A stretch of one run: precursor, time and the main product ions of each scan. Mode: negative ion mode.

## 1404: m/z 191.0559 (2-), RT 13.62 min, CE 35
| m/z | rel. int. |
|---|---|
| 173.0307 | 100 |
| 171.0104 | 33 |
| 155.0750 | 10 |
| 153.0679 | 5 |
| 143.0549 | 2 |
| 129.1991 | 2 |
| 127.0044 | 98 |
| 114.8767 | 4 |
| 111.0062 | 44 |
| 108.8491 | 20 |
| 98.9361 | 3 |
| 95.9254 | 2 |
| 92.9625 | 44 |
| 88.7159 | 1 |
| 86.9143 | 19 |
| 84.9561 | 88 |
| 82.7503 | 3 |
| 81.1311 | 1 |
| 70.9565 | 10 |
| 69.0406 | 1 |
| 61.0055 | 3 |
| 59.0493 | 5 |

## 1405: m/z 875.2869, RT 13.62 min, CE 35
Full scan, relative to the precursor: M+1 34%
| m/z | rel. int. |
|---|---|
| 812.1312 | 20 |
| 777.2969 | 100 |
| 737.4666 | 49 |
| 682.0336 | 15 |
| 666.5949 | 34 |
| 661.0239 | 8 |
| 645.3784 | 54 |
| 643.3967 | 20 |
| 533.2300 | 26 |
| 490.7639 | 7 |
| 371.2189 | 19 |

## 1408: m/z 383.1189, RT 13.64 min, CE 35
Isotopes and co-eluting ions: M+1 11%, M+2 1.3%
| m/z | rel. int. |
|---|---|
| 191.0139 | 100 |

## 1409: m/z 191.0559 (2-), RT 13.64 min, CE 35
| m/z | rel. int. |
|---|---|
| 172.9347 | 74 |
| 171.0008 | 30 |
| 155.0178 | 10 |
| 152.9974 | 6 |
| 143.1616 | 2 |
| 136.9109 | 3 |
| 131.1141 | 1 |
| 126.9751 | 100 |
| 115.0031 | 1 |
| 113.0449 | 1 |
| 110.9594 | 36 |
| 109.0007 | 24 |
| 98.9749 | 4 |
| 93.0085 | 46 |
| 86.9835 | 15 |
| 84.9723 | 67 |
| 82.9478 | 2 |
| 80.8704 | 2 |
| 70.9526 | 6 |
| 58.8738 | 3 |

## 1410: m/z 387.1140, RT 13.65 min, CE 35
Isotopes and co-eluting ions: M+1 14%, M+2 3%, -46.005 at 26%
| m/z | rel. int. |
|---|---|
| 341.1046 | 100 |

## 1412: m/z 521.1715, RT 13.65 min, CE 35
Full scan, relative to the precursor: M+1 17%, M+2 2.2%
| m/z | rel. int. |
|---|---|
| 421.3157 | 38 |
| 408.4204 | 50 |
| 405.8370 | 71 |
| 360.1111 | 100 |
| 344.1113 | 43 |

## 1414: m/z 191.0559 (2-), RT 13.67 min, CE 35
| m/z | rel. int. |
|---|---|
| 173.0454 | 98 |
| 171.0045 | 31 |
| 154.9869 | 8 |
| 152.8993 | 5 |
| 145.1313 | 1 |
| 143.1174 | 2 |
| 136.9830 | 4 |
| 126.9118 | 100 |
| 114.9866 | 1 |
| 112.9387 | 2 |
| 111.0205 | 33 |
| 108.8860 | 26 |
| 98.9024 | 3 |
| 96.1747 | 2 |
| 92.9710 | 49 |
| 86.9385 | 19 |
| 84.8899 | 88 |
| 70.9932 | 10 |
| 60.8936 | 3 |
| 59.0178 | 3 |

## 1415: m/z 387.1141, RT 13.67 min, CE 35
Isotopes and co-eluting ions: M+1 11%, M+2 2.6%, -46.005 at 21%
| m/z | rel. int. |
|---|---|
| 341.1617 | 100 |

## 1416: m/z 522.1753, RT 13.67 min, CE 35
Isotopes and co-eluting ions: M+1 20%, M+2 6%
| m/z | rel. int. |
|---|---|
| 504.3209 | 100 |
| 485.9336 | 90 |
| 421.0956 | 98 |
| 407.9003 | 28 |
| 329.9569 | 45 |
| 328.3873 | 74 |
| 312.1690 | 36 |
| 292.2255 | 24 |

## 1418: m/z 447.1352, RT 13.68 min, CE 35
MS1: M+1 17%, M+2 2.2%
| m/z | rel. int. |
|---|---|
| 428.6524 | 100 |
| 341.3175 | 37 |
| 300.0916 | 10 |
| 272.9109 | 23 |
| 191.0960 | 13 |

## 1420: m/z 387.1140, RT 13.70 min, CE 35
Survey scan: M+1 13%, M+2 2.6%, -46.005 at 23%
| m/z | rel. int. |
|---|---|
| 341.1690 | 100 |

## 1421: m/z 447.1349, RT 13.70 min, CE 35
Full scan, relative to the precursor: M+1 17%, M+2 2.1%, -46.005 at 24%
| m/z | rel. int. |
|---|---|
| 428.3613 | 58 |
| 385.3956 | 26 |
| 341.2529 | 100 |
| 325.9592 | 11 |
| 311.1969 | 31 |
| 243.1883 | 43 |
| 202.2501 | 14 |

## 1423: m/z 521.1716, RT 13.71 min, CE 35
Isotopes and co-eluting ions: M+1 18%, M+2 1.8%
| m/z | rel. int. |
|---|---|
| 504.4247 | 38 |
| 491.9775 | 25 |
| 441.3408 | 71 |
| 426.0137 | 15 |
| 421.1611 | 40 |
| 408.2991 | 100 |
| 297.3259 | 21 |
| 292.1266 | 62 |
| 255.0917 | 29 |

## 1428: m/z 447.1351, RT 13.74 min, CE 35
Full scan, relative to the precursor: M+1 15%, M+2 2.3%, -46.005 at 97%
| m/z | rel. int. |
|---|---|
| 429.1952 | 94 |
| 347.0676 | 100 |
| 334.5146 | 33 |
| 313.0305 | 40 |

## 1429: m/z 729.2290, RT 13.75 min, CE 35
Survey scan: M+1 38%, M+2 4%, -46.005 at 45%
| m/z | rel. int. |
|---|---|
| 606.3569 | 44 |
| 579.1981 | 83 |
| 537.3635 | 33 |
| 518.9634 | 35 |
| 498.4069 | 29 |
| 422.1689 | 41 |
| 387.0287 | 100 |
| 386.1025 | 79 |
| 384.0510 | 46 |
| 211.0558 | 37 |

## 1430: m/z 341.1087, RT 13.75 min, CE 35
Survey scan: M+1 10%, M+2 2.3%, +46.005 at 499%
| m/z | rel. int. |
|---|---|
| 323.2473 | 19 |
| 281.1077 | 3 |
| 261.1130 | 6 |
| 237.0706 | 37 |
| 191.0725 | 16 |
| 179.0123 | 100 |
| 160.9753 | 28 |
| 148.9370 | 10 |
| 142.8927 | 32 |
| 130.9616 | 8 |
| 124.9054 | 3 |
| 118.9259 | 17 |
| 112.9984 | 22 |
| 100.9384 | 4 |

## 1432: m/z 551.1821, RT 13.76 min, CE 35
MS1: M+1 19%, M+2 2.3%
| m/z | rel. int. |
|---|---|
| 208.9831 | 100 |

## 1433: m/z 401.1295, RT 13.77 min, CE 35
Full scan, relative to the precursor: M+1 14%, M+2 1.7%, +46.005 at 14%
| m/z | rel. int. |
|---|---|
| 383.3857 | 100 |

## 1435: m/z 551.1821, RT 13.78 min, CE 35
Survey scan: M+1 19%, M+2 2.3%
| m/z | rel. int. |
|---|---|
| 210.1611 | 11 |
| 209.0315 | 100 |
| 165.1150 | 1 |
| 159.0440 | 1 |

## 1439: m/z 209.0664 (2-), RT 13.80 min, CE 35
| m/z | rel. int. |
|---|---|
| 190.9424 | 2 |
| 158.9874 | 51 |
| 140.9733 | 9 |
| 128.9657 | 100 |
| 114.7938 | 3 |
| 110.9764 | 12 |
| 98.9653 | 4 |
| 96.9949 | 2 |
| 88.9130 | 1 |
| 86.9998 | 13 |
| 84.9649 | 9 |

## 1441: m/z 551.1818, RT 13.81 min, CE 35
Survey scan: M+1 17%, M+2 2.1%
| m/z | rel. int. |
|---|---|
| 209.1062 | 100 |

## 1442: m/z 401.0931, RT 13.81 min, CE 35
| m/z | rel. int. |
|---|---|
| 208.9693 | 17 |
| 160.9598 | 100 |
| 117.8431 | 59 |

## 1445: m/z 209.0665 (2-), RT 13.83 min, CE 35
| m/z | rel. int. |
|---|---|
| 190.9656 | 2 |
| 158.8965 | 48 |
| 141.0325 | 12 |
| 128.9257 | 100 |
| 114.9563 | 3 |
| 110.9004 | 13 |
| 98.9998 | 4 |
| 96.9640 | 1 |
| 88.8704 | 2 |
| 86.9616 | 12 |
| 84.9847 | 11 |
| 82.9959 | 2 |
| 70.9436 | 1 |

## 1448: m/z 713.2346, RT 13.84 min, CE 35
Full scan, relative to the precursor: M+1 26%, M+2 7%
| m/z | rel. int. |
|---|---|
| 503.3145 | 54 |
| 209.0470 | 100 |

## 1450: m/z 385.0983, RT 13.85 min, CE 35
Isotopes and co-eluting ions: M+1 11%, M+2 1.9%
| m/z | rel. int. |
|---|---|
| 209.0915 | 29 |
| 175.0721 | 100 |
| 114.9546 | 2 |

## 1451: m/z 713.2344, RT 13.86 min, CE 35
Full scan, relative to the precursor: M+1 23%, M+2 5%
| m/z | rel. int. |
|---|---|
| 695.3450 | 3 |
| 577.2039 | 4 |
| 503.4072 | 44 |
| 345.9115 | 3 |
| 343.3043 | 2 |
| 337.0959 | 5 |
| 306.0284 | 4 |
| 266.7846 | 1 |
| 209.0742 | 100 |

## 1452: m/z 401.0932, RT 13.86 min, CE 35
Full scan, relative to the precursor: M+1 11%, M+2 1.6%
| m/z | rel. int. |
|---|---|
| 382.8990 | 4 |
| 371.4544 | 1 |
| 366.2783 | 2 |
| 293.2410 | 2 |
| 279.9687 | 1 |
| 209.0446 | 100 |

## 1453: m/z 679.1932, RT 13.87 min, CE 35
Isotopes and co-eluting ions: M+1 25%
| m/z | rel. int. |
|---|---|
| 606.1682 | 100 |
| 540.8138 | 46 |

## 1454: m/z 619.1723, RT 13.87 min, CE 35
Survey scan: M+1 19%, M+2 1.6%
| m/z | rel. int. |
|---|---|
| 601.3007 | 27 |
| 587.2549 | 100 |
| 575.3039 | 3 |
| 569.2940 | 5 |
| 543.2717 | 52 |
| 525.2957 | 8 |
| 507.1636 | 2 |
| 493.2694 | 2 |
| 471.2274 | 29 |
| 453.3295 | 6 |
| 429.3256 | 83 |
| 421.2905 | 1 |
| 411.2618 | 5 |
| 361.2374 | 1 |
| 321.1790 | 1 |
| 317.0793 | 2 |

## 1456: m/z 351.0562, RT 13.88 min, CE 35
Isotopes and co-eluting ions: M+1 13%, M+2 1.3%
| m/z | rel. int. |
|---|---|
| 174.9859 | 100 |
| 115.0119 | 2 |

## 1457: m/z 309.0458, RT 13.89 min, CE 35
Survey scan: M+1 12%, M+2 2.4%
| m/z | rel. int. |
|---|---|
| 291.0826 | 3 |
| 290.0479 | 2 |
| 274.2239 | 1 |
| 272.1608 | 2 |
| 254.0816 | 1 |
| 174.9491 | 15 |
| 132.9193 | 100 |
| 115.0015 | 7 |

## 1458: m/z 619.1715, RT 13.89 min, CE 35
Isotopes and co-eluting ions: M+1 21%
| m/z | rel. int. |
|---|---|
| 601.2355 | 23 |
| 587.2328 | 100 |
| 575.2773 | 6 |
| 569.2477 | 3 |
| 543.2230 | 57 |
| 525.2938 | 9 |
| 507.3442 | 2 |
| 493.1349 | 2 |
| 471.2352 | 40 |
| 453.2631 | 8 |
| 429.3262 | 91 |
| 421.1275 | 2 |
| 411.1600 | 7 |
| 393.2717 | 3 |
| 361.2186 | 2 |
| 339.2303 | 1 |
| 321.1365 | 1 |
| 317.1370 | 2 |
| 245.1235 | 1 |

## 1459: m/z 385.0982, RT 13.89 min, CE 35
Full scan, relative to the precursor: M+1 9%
| m/z | rel. int. |
|---|---|
| 353.1923 | 1 |
| 339.1151 | 1 |
| 209.0367 | 36 |
| 175.0341 | 100 |
| 114.9693 | 1 |

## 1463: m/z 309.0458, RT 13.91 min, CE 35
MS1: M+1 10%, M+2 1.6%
| m/z | rel. int. |
|---|---|
| 291.0355 | 2 |
| 290.1036 | 2 |
| 272.1504 | 2 |
| 254.1365 | 2 |
| 174.9424 | 16 |
| 132.9141 | 100 |
| 114.9465 | 7 |

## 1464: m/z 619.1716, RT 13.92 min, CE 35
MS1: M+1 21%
| m/z | rel. int. |
|---|---|
| 601.2178 | 30 |
| 587.2280 | 100 |
| 575.2309 | 5 |
| 569.3186 | 5 |
| 543.2648 | 62 |
| 525.2344 | 9 |
| 511.2767 | 2 |
| 471.2368 | 39 |
| 457.2168 | 1 |
| 453.2503 | 9 |
| 429.2266 | 96 |
| 411.2186 | 8 |
| 393.1446 | 3 |
| 321.1659 | 2 |
| 317.0876 | 3 |

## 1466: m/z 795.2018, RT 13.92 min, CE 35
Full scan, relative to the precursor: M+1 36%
| m/z | rel. int. |
|---|---|
| 777.2700 | 48 |
| 765.4854 | 36 |
| 764.3869 | 35 |
| 763.1475 | 38 |
| 741.1944 | 40 |
| 735.2844 | 100 |
| 719.6302 | 31 |
| 705.9055 | 14 |
| 657.4610 | 12 |
| 638.9680 | 35 |
| 593.2333 | 13 |
| 544.2229 | 27 |
| 528.8907 | 13 |
| 511.0546 | 25 |
| 507.1451 | 33 |
| 503.4381 | 50 |
| 450.3550 | 11 |
| 408.0587 | 17 |
| 321.3517 | 22 |
| 303.1990 | 29 |
| 290.1428 | 48 |
| 263.1427 | 50 |

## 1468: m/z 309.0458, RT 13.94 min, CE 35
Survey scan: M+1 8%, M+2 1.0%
| m/z | rel. int. |
|---|---|
| 291.0540 | 3 |
| 290.1690 | 4 |
| 274.1827 | 2 |
| 272.2005 | 3 |
| 256.1127 | 1 |
| 254.1419 | 3 |
| 175.0253 | 15 |
| 132.9461 | 100 |
| 114.9189 | 7 |

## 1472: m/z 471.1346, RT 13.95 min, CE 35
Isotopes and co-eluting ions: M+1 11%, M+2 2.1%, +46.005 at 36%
| m/z | rel. int. |
|---|---|
| 453.4574 | 4 |
| 426.4211 | 6 |
| 410.9502 | 40 |
| 393.0787 | 10 |
| 384.1822 | 26 |
| 381.3637 | 3 |
| 356.3494 | 13 |
| 348.8353 | 5 |
| 347.8130 | 3 |
| 342.1410 | 22 |
| 341.1718 | 7 |
| 323.0632 | 2 |
| 321.2783 | 10 |
| 309.1985 | 3 |
| 299.1521 | 3 |
| 295.0452 | 29 |
| 289.2556 | 13 |
| 214.8585 | 4 |
| 199.9888 | 14 |
| 175.9724 | 5 |
| 175.0080 | 100 |

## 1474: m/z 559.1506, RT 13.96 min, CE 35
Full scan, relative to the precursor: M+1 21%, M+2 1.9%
| m/z | rel. int. |
|---|---|
| 541.3267 | 100 |
| 528.4684 | 77 |
| 511.2551 | 18 |
| 415.3004 | 11 |
| 347.1733 | 19 |
| 241.0372 | 20 |

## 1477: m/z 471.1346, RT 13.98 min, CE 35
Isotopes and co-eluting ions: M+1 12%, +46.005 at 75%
| m/z | rel. int. |
|---|---|
| 453.1997 | 4 |
| 429.2639 | 7 |
| 427.3895 | 6 |
| 411.0982 | 42 |
| 409.8930 | 3 |
| 397.3015 | 13 |
| 393.4615 | 24 |
| 383.3867 | 5 |
| 361.1357 | 8 |
| 343.0279 | 13 |
| 342.1185 | 32 |
| 341.1349 | 12 |
| 337.1674 | 3 |
| 321.1729 | 40 |
| 317.1953 | 13 |
| 308.2812 | 34 |
| 295.2292 | 48 |
| 281.1624 | 6 |
| 273.9370 | 5 |
| 258.1656 | 3 |
| 254.9666 | 9 |
| 175.1591 | 100 |

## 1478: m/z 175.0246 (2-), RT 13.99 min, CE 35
| m/z | rel. int. |
|---|---|
| 130.9747 | 3 |
| 126.9315 | 2 |
| 114.9988 | 100 |
| 113.0340 | 5 |
| 101.0040 | 3 |
| 86.9375 | 2 |
| 84.9073 | 4 |
| 70.9406 | 6 |
| 58.9117 | 3 |

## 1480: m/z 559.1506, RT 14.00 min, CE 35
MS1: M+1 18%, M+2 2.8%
| m/z | rel. int. |
|---|---|
| 541.3297 | 76 |
| 527.3023 | 16 |
| 515.3647 | 62 |
| 427.5021 | 41 |
| 383.3630 | 80 |
| 346.9636 | 51 |
| 225.0986 | 100 |
| 175.1388 | 19 |

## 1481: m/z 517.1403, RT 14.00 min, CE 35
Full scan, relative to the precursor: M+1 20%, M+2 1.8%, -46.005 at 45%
| m/z | rel. int. |
|---|---|
| 437.9765 | 18 |
| 369.9651 | 11 |
| 342.0725 | 100 |
| 334.9687 | 24 |

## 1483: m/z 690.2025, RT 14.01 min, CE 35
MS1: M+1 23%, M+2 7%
| m/z | rel. int. |
|---|---|
| 672.1957 | 19 |
| 671.4521 | 100 |
| 656.0073 | 8 |
| 556.2586 | 43 |
| 525.0795 | 20 |
| 516.1303 | 66 |
| 438.1401 | 17 |
| 408.1586 | 12 |
| 371.1666 | 21 |
| 352.2715 | 19 |
| 348.2580 | 19 |
| 347.2721 | 12 |
| 307.2745 | 15 |

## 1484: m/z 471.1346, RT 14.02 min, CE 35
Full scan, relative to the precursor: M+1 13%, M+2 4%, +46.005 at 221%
| m/z | rel. int. |
|---|---|
| 454.3792 | 3 |
| 452.9282 | 10 |
| 427.3217 | 8 |
| 425.1631 | 3 |
| 411.2209 | 20 |
| 393.2321 | 17 |
| 391.2809 | 3 |
| 381.0672 | 5 |
| 373.4281 | 4 |
| 369.0008 | 1 |
| 341.1165 | 14 |
| 339.1056 | 2 |
| 337.9825 | 2 |
| 337.1636 | 23 |
| 321.0017 | 3 |
| 309.3036 | 11 |
| 307.2560 | 2 |
| 306.0971 | 2 |
| 295.1849 | 29 |
| 247.2163 | 2 |
| 176.8167 | 1 |
| 174.9933 | 100 |

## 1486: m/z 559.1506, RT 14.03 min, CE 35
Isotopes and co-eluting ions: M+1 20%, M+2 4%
| m/z | rel. int. |
|---|---|
| 541.2816 | 46 |
| 515.3522 | 11 |
| 500.8915 | 26 |
| 497.1133 | 40 |
| 484.0222 | 11 |
| 483.0916 | 47 |
| 444.3753 | 60 |
| 443.1924 | 100 |
| 440.8646 | 10 |
| 383.2734 | 78 |
| 369.3026 | 24 |
| 367.1541 | 15 |
| 355.2216 | 23 |
| 347.1887 | 25 |
| 346.0411 | 53 |
| 345.0621 | 28 |
| 338.1403 | 15 |
| 265.2498 | 19 |
| 175.1796 | 40 |

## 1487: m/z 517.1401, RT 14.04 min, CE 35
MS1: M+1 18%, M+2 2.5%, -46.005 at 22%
| m/z | rel. int. |
|---|---|
| 499.1006 | 100 |
| 497.0843 | 21 |
| 408.1266 | 22 |
| 381.1418 | 69 |
| 328.3412 | 23 |

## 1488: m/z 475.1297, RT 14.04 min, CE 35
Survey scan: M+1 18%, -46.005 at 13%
| m/z | rel. int. |
|---|---|
| 457.2641 | 74 |
| 456.2154 | 57 |
| 439.1485 | 24 |
| 430.4460 | 47 |
| 429.4779 | 18 |
| 395.3670 | 5 |
| 362.9488 | 13 |
| 353.2012 | 11 |
| 342.1124 | 14 |
| 340.8928 | 8 |
| 338.3748 | 3 |
| 337.1660 | 24 |
| 299.0151 | 100 |
| 298.2928 | 28 |
| 282.8506 | 12 |
| 272.1022 | 15 |
| 267.9001 | 18 |
| 226.2766 | 15 |
| 217.1519 | 6 |
| 199.1749 | 15 |
| 133.0605 | 4 |

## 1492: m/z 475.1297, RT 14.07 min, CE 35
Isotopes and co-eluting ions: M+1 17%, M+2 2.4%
| m/z | rel. int. |
|---|---|
| 457.3295 | 100 |
| 456.2374 | 31 |
| 445.0967 | 11 |
| 438.8594 | 6 |
| 431.4751 | 8 |
| 430.3139 | 21 |
| 413.3888 | 19 |
| 386.3530 | 7 |
| 385.2748 | 9 |
| 354.6841 | 8 |
| 352.9116 | 19 |
| 342.2240 | 17 |
| 337.3188 | 9 |
| 312.0719 | 14 |
| 306.1363 | 6 |
| 299.0759 | 71 |
| 256.9794 | 16 |
| 254.0370 | 13 |
| 200.9760 | 8 |
| 195.0693 | 11 |
| 174.8553 | 12 |
| 132.9443 | 39 |

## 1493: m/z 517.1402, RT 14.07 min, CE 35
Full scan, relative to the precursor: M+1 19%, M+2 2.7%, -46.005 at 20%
| m/z | rel. int. |
|---|---|
| 500.3151 | 31 |
| 499.0993 | 67 |
| 483.3201 | 62 |
| 481.2451 | 16 |
| 396.2377 | 41 |
| 382.9487 | 64 |
| 358.9865 | 18 |
| 348.3140 | 68 |
| 344.2055 | 100 |
| 338.1507 | 83 |
| 337.3455 | 50 |
| 306.1533 | 53 |
| 269.2937 | 31 |

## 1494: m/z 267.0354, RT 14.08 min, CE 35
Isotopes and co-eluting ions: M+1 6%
| m/z | rel. int. |
|---|---|
| 249.1239 | 43 |
| 239.2452 | 49 |
| 237.0750 | 28 |
| 234.9465 | 12 |
| 223.0407 | 33 |
| 222.0989 | 6 |
| 220.9479 | 56 |
| 206.9815 | 13 |
| 194.8685 | 17 |
| 187.1850 | 16 |
| 184.8569 | 5 |
| 179.0435 | 37 |
| 172.9475 | 11 |
| 169.1883 | 8 |
| 161.0919 | 30 |
| 136.8654 | 9 |
| 135.0446 | 7 |
| 134.0089 | 9 |
| 133.0031 | 100 |
| 104.9824 | 10 |
| 100.9376 | 11 |
| 87.0371 | 8 |

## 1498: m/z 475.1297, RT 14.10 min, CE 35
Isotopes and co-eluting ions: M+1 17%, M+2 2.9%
| m/z | rel. int. |
|---|---|
| 457.2428 | 79 |
| 456.3567 | 39 |
| 442.3115 | 22 |
| 441.4387 | 24 |
| 432.2187 | 12 |
| 431.2553 | 5 |
| 429.4511 | 13 |
| 414.4498 | 11 |
| 377.1064 | 14 |
| 370.9571 | 6 |
| 358.7115 | 12 |
| 356.2602 | 8 |
| 355.1945 | 6 |
| 339.1825 | 42 |
| 328.7232 | 8 |
| 300.3556 | 20 |
| 299.2198 | 39 |
| 280.9949 | 12 |
| 268.9173 | 21 |
| 225.2311 | 26 |
| 175.1895 | 14 |
| 133.1086 | 100 |

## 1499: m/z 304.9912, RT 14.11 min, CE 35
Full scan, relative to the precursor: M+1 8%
| m/z | rel. int. |
|---|---|
| 132.9343 | 100 |
| 114.9890 | 7 |

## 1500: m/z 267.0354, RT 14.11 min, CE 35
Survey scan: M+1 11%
| m/z | rel. int. |
|---|---|
| 249.1389 | 53 |
| 239.0331 | 30 |
| 237.2270 | 100 |
| 225.2053 | 32 |
| 223.0867 | 40 |
| 221.1400 | 67 |
| 206.8945 | 14 |
| 182.8487 | 21 |
| 161.0085 | 56 |
| 136.9670 | 71 |
| 115.0838 | 24 |

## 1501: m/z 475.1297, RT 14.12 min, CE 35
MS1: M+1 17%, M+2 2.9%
| m/z | rel. int. |
|---|---|
| 458.2244 | 4 |
| 457.1216 | 1 |
| 389.2127 | 100 |
| 386.3573 | 2 |
| 371.0550 | 5 |
| 331.3102 | 1 |
| 325.2453 | 2 |
| 300.1521 | 2 |
| 291.1718 | 2 |
| 273.0734 | 5 |

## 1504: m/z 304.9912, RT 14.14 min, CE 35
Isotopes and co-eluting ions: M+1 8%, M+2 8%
| m/z | rel. int. |
|---|---|
| 132.9012 | 100 |
| 115.0303 | 7 |

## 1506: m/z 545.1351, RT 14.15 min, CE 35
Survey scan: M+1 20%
| m/z | rel. int. |
|---|---|
| 527.8837 | 56 |
| 500.9406 | 38 |
| 485.2979 | 65 |
| 458.3117 | 37 |
| 429.5029 | 18 |
| 369.0120 | 100 |
| 361.9530 | 14 |
| 342.1097 | 11 |
| 323.3232 | 15 |
| 300.3465 | 57 |
| 207.2636 | 7 |
| 203.0535 | 17 |

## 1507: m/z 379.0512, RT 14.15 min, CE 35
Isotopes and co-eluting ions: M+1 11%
| m/z | rel. int. |
|---|---|
| 361.2064 | 7 |
| 359.2029 | 5 |
| 347.0462 | 1 |
| 342.2674 | 3 |
| 341.1998 | 9 |
| 335.1689 | 3 |
| 319.1793 | 17 |
| 313.3457 | 2 |
| 305.0043 | 4 |
| 274.9968 | 1 |
| 247.1556 | 3 |
| 223.1804 | 1 |
| 217.2552 | 2 |
| 215.0921 | 3 |
| 207.1173 | 1 |
| 203.0324 | 100 |
| 192.8711 | 3 |
| 174.9869 | 2 |
| 166.1667 | 2 |
| 133.0147 | 16 |
| 115.1561 | 1 |
| 113.0758 | 1 |

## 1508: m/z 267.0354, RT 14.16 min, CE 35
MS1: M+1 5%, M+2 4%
| m/z | rel. int. |
|---|---|
| 249.0719 | 28 |
| 248.2593 | 17 |
| 237.2175 | 16 |
| 235.1468 | 14 |
| 224.0564 | 20 |
| 222.8682 | 100 |
| 211.0080 | 15 |
| 207.1756 | 9 |
| 169.0588 | 9 |
| 161.1113 | 24 |
| 159.0562 | 20 |
| 147.9188 | 7 |
| 137.0057 | 65 |
| 132.9068 | 20 |
| 118.9749 | 23 |
| 112.9230 | 30 |
| 104.9410 | 7 |
| 87.0030 | 16 |
| 81.0302 | 17 |

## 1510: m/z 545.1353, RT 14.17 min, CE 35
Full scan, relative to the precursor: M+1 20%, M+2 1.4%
| m/z | rel. int. |
|---|---|
| 527.1593 | 100 |
| 501.2874 | 40 |
| 468.4487 | 15 |
| 447.1968 | 13 |
| 440.5065 | 9 |
| 430.1174 | 11 |
| 429.3937 | 11 |
| 411.2917 | 13 |
| 369.1052 | 46 |
| 365.1653 | 14 |
| 356.3160 | 39 |
| 352.8910 | 18 |
| 203.1420 | 99 |
| 199.0183 | 7 |
| 180.0732 | 10 |

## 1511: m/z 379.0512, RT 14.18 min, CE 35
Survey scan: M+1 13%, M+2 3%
| m/z | rel. int. |
|---|---|
| 346.8347 | 2 |
| 343.2922 | 3 |
| 341.1675 | 3 |
| 319.0998 | 5 |
| 298.0675 | 2 |
| 205.1250 | 2 |
| 203.0499 | 100 |
| 192.9991 | 2 |
| 132.9221 | 11 |

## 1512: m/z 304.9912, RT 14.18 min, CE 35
| m/z | rel. int. |
|---|---|
| 132.9706 | 100 |
| 114.9329 | 7 |

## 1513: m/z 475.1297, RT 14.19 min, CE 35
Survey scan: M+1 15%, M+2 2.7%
| m/z | rel. int. |
|---|---|
| 458.1803 | 7 |
| 457.1431 | 2 |
| 417.1054 | 1 |
| 389.2250 | 100 |
| 386.1790 | 2 |
| 371.3991 | 3 |
| 360.2659 | 1 |
| 341.9958 | 4 |
| 325.1594 | 5 |
| 306.2787 | 2 |
| 299.9695 | 3 |
| 296.2050 | 1 |
| 293.1803 | 1 |
| 291.2352 | 2 |
| 272.9293 | 1 |
| 241.1514 | 1 |
| 234.1399 | 3 |
| 166.2059 | 1 |

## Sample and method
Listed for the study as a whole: Petroselinum crispum, blank sample
Acquired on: LTQ-FT (Thermo Fisher Scientific)
Sample: tissue: shoot; treatment: cultivation shelf grown; organism: Petroselinum crispum; cultivar: Paramount
Dataset: LC-MS analysis of parsley
